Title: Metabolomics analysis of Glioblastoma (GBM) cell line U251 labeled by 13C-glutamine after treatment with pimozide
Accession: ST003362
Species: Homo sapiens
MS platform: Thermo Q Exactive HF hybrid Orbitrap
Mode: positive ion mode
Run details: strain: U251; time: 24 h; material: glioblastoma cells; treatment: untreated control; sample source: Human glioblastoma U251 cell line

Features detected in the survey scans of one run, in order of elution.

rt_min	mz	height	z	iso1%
6.46	146.582	7.4e5	-	-
6.46	151.097	1.6e5	-	-
6.47	112.050	7.0e5	-	-
6.47	220.081	8.7e5	-	-
6.47	190.071	5.5e5	-	-
6.47	147.581	2.1e5	-	-
6.48	115.069	3.4e5	-	-
6.48	307.584	2.0e5	-	-
6.48	144.102	2.5e5	-	-
6.49	130.050	5.1e5	-	-
6.49	261.144	5.9e5	1	13
6.49	309.591	4.2e5	-	-
6.49	172.119	2.7e5	-	-
6.49	658.064	1.7e5	-	-
6.49	660.061	1.7e5	-	-
6.49	255.097	3.3e5	1	13
6.49	183.086	2.7e5	-	-
6.50	60.057	4.3e5	-	-
6.51	141.066	4.0e5	1	4
6.51	74.060	2.5e5	-	-
6.52	60.057	5.6e5	-	-
6.52	74.060	3.2e5	-	-
6.54	338.049	7.9e5	-	-
6.54	719.055	6.9e5	-	-
6.54	336.052	4.0e5	-	-
6.54	444.056	3.9e5	1	26
6.54	707.072	3.9e5	1	8
6.54	714.067	2.8e5	-	-
6.54	448.050	2.8e5	1	10
6.54	177.043	2.7e5	-	-
6.54	342.043	2.4e5	-	-
6.54	716.058	1.6e5	-	-
6.54	393.049	1.6e5	-	-
6.54	552.060	1.6e5	-	-
6.54	553.059	1.5e5	-	-
6.55	340.046	6.6e5	-	-
6.55	179.040	2.4e5	-	-
6.55	721.052	2.1e5	-	-
6.55	148.096	1.6e5	-	-
6.56	161.092	2.6e5	-	-
